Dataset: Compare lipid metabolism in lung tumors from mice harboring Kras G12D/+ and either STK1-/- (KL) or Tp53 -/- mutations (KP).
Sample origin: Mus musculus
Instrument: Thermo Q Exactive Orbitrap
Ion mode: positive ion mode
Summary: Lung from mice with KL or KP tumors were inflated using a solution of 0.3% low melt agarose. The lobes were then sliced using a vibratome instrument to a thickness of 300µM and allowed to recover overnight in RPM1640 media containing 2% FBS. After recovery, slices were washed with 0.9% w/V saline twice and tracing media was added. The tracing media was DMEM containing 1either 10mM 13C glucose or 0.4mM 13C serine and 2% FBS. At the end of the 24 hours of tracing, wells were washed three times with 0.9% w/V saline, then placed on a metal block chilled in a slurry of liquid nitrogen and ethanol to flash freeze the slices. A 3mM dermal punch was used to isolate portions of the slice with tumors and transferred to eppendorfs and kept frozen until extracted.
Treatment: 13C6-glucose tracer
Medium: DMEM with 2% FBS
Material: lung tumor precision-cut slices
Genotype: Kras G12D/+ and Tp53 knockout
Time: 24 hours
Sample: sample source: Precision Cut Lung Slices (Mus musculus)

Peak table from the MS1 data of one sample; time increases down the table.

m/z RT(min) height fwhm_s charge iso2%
801.584 10.82 6.5e5 10 - -
926.575 10.83 3.6e6 5 1 -
649.518 10.83 3.6e6 12 1 13
845.590 10.83 2.1e6 4 1 -
909.549 10.83 2.0e6 5 1 -
798.563 10.83 1.1e6 6 - -
801.552 10.83 9.0e5 4 1 -
912.559 10.83 8.4e5 5 1 -
808.512 10.84 4.6e6 13 1 17
828.564 10.84 2.1e6 5 1 -
652.528 10.84 1.4e6 6 1 -
785.556 10.84 1.2e6 4 1 -
908.595 10.84 1.1e6 6 - -
791.575 10.84 9.0e5 6 - -
793.498 10.84 8.4e5 5 - -
771.517 10.85 6.4e6 5 1 12
794.563 10.85 4.9e6 5 1 -
590.553 10.85 3.2e6 5 1 -
791.553 10.85 3.1e6 5 1 19
777.537 10.85 2.5e6 5 1 -
586.540 10.85 2.4e6 6 1 -
750.526 10.85 2.1e6 5 1 30
584.533 10.85 1.8e6 5 1 -
763.570 10.85 8.5e5 6 - -
775.518 10.85 7.0e5 6 - -
762.518 10.85 6.9e5 9 - -
792.517 10.85 6.4e5 4 - -
588.546 10.86 3.7e6 5 1 -
774.527 10.86 1.7e6 5 1 -
782.603 10.86 1.5e6 6 1 65
538.483 10.86 1.5e6 7 1 -
1494.028 10.86 1.2e6 4 1 51
792.578 10.86 1.2e6 6 - -
778.592 10.86 8.8e5 5 - -
781.599 10.86 8.3e5 6 - -
790.573 10.86 7.0e5 4 - -
594.567 10.86 6.6e5 6 - -
769.499 10.87 2.6e6 7 1 -
611.474 10.87 2.1e6 5 1 -
592.560 10.87 2.1e6 6 1 -
750.564 10.87 1.9e6 5 1 -
793.581 10.87 1.8e6 5 - -
911.605 10.87 1.8e6 6 1 -
1527.049 10.87 1.2e6 4 1 49
814.606 10.87 1.1e6 5 1 29
582.526 10.87 1.1e6 6 1 -
765.576 10.87 9.0e5 5 1 47
779.594 10.87 8.7e5 6 - -
1500.046 10.87 8.2e5 3 1 52
905.817 10.87 8.0e5 15 - -
1518.026 10.87 7.4e5 4 1 -
1524.045 10.87 7.3e5 3 1 -
881.585 10.87 6.1e6 10 1 15
864.558 10.87 4.6e6 10 1 -
795.588 10.87 1.5e6 6 1 60
1244.785 10.87 1.4e6 6 1 31
894.579 10.87 1.1e6 6 1 32
613.481 10.87 1.0e6 6 1 -
891.820 10.87 8.4e5 32 - -
615.488 10.87 6.9e5 6 1 52
785.543 10.88 3.3e6 5 1 -
761.543 10.88 1.8e6 6 1 -
768.517 10.88 1.8e6 5 1 -
1245.819 10.88 9.5e5 5 - -
916.600 10.88 9.4e5 5 - -
584.488 10.88 8.4e5 5 - -
744.517 10.89 1.1e6 6 1 -
890.817 10.90 1.3e6 43 - -
862.625 10.90 1.2e6 5 1 -
907.530 10.90 1.1e6 7 - -
760.512 10.91 6.4e6 13 1 -
897.773 10.91 6.2e6 42 - -
1249.739 10.91 2.1e6 4 1 30
566.418 10.91 1.7e6 6 1 -
787.522 10.91 1.4e6 10 - -
763.521 10.91 1.1e6 11 - -
1024.677 10.91 1.1e6 4 1 -
1251.837 10.91 9.5e5 6 1 51
1209.746 10.91 8.6e5 6 - -
612.592 10.92 4.7e6 19 1 -
892.600 10.92 3.1e6 5 1 -
796.549 10.92 1.1e6 5 1 -
838.559 10.93 2.8e6 4 1 -
637.490 10.93 1.6e6 5 1 71
902.812 10.93 1.2e6 56 - -
844.580 10.93 1.1e6 6 - -
714.506 10.93 6.6e5 8 1 -
634.480 10.94 4.7e6 5 1 18
924.801 10.94 4.5e6 61 - -
563.503 10.94 1.5e6 7 1 -
862.760 10.94 1.2e6 37 1 26
681.563 10.94 8.5e5 5 1 87
679.557 10.94 7.3e5 3 - -
685.576 10.94 7.0e5 6 - -
757.575 10.94 3.7e6 5 1 9
825.693 10.94 2.2e6 17 1 17
821.532 10.94 1.1e6 5 - -
797.532 10.95 1.9e6 5 1 -
803.553 10.95 9.7e5 5 1 -
713.511 10.95 9.6e5 5 - -
566.513 10.95 6.8e5 6 - -
814.559 10.96 4.3e6 5 1 16
820.579 10.96 2.2e6 5 1 -
773.533 10.97 6.2e6 5 1 -
796.578 10.97 3.5e6 5 1 11
706.537 10.97 1.5e6 7 1 -
894.615 10.97 1.1e6 4 1 -
705.553 10.97 9.7e5 5 1 -
817.569 10.97 8.0e5 4 1 -
749.532 10.97 7.8e5 4 - -
794.532 10.97 6.4e5 6 - -
779.553 10.98 1.7e6 5 - -
637.519 10.98 1.5e6 5 1 -
811.558 10.98 1.4e6 4 1 -
835.579 10.98 8.4e5 7 1 -
897.549 10.98 8.0e5 5 - -
914.574 10.99 2.2e6 5 1 23
787.560 10.99 1.8e6 6 1 82
834.527 10.99 1.5e6 9 - -
690.506 10.99 1.4e6 13 1 -
655.548 10.99 8.1e5 5 - -
932.604 10.99 7.2e5 6 1 -
802.520 11.00 4.0e6 6 1 13
793.583 11.00 1.4e6 7 1 104
1461.047 11.00 7.4e5 4 1 -
733.539 11.00 6.4e5 8 - -
705.596 11.01 3.7e6 5 1 37
729.525 11.01 3.1e6 6 1 -
755.532 11.01 1.9e6 8 1 -
886.579 11.01 1.8e6 4 1 -
928.591 11.01 1.6e6 7 - -
866.575 11.01 1.4e6 5 1 -
797.597 11.01 8.5e5 4 - -
1458.037 11.01 8.1e5 4 1 46
854.646 11.01 7.8e5 5 - -
605.549 11.01 7.1e5 6 - -
891.536 11.01 6.4e5 5 1 -
810.528 11.01 2.9e6 13 1 -
700.488 11.01 1.9e6 5 1 -
893.585 11.01 1.7e6 5 - -
849.549 11.01 1.4e6 5 1 -
931.600 11.01 1.3e6 7 - -
791.576 11.01 8.9e5 5 - -
703.496 11.01 8.6e5 5 1 -
877.634 11.01 6.4e5 4 - -
731.532 11.02 4.5e6 10 1 -
873.548 11.02 3.8e6 5 1 15
589.519 11.02 3.5e6 8 1 -
616.528 11.02 3.3e6 5 1 -
891.578 11.02 2.6e6 5 - -
837.642 11.02 2.0e6 5 1 -
651.534 11.02 2.0e6 7 - -
654.544 11.02 1.7e6 8 - -
592.528 11.02 1.5e6 6 1 -
928.814 11.02 9.2e5 6 - -
821.553 11.03 1.9e6 5 1 -
561.524 11.03 1.7e6 5 1 -
1081.699 11.03 1.5e6 6 1 -
867.536 11.03 1.0e6 4 1 -
862.579 11.04 1.1e6 5 1 -
613.271 11.05 3.0e6 4 1 -
772.549 11.05 7.1e5 8 - -
576.587 11.06 3.6e6 5 1 -
574.580 11.06 3.2e6 4 - -
572.573 11.06 2.6e6 5 1 -
696.475 11.06 2.3e6 5 - -
575.584 11.06 2.0e6 5 - -
751.558 11.06 1.9e6 9 1 -
563.543 11.06 1.8e6 4 - -
768.637 11.06 1.6e6 4 1 63
756.596 11.06 1.2e6 4 1 97
760.610 11.06 1.1e6 4 1 89
764.623 11.06 9.6e5 5 1 104
726.526 11.06 9.3e5 4 - -
558.527 11.06 8.8e5 5 - -
757.537 11.06 8.5e5 7 1 -
752.582 11.06 8.1e5 6 1 -
751.610 11.06 7.7e5 4 - -
755.593 11.06 7.6e5 4 - -
772.651 11.06 7.4e5 4 - -
723.516 11.07 6.8e6 5 1 11
746.563 11.07 5.3e6 4 1 13
564.547 11.07 3.9e6 5 1 -
748.548 11.07 3.8e6 6 1 11
578.593 11.07 3.4e6 4 1 -
568.560 11.07 3.2e6 5 1 -
562.540 11.07 3.1e6 4 - -
729.538 11.07 2.9e6 4 1 -
570.567 11.07 2.2e6 4 1 -
580.600 11.07 2.2e6 5 1 -
560.533 11.07 1.9e6 4 - -
786.528 11.07 1.9e6 15 1 24
1065.704 11.07 1.7e6 5 1 -
743.553 11.07 1.6e6 4 1 -
561.536 11.07 1.4e6 4 - -
745.499 11.07 1.3e6 4 1 -
559.530 11.07 1.1e6 5 - -
947.524 11.07 1.0e6 5 2 -
754.590 11.07 8.9e5 4 - -
739.571 11.07 7.4e5 5 - -
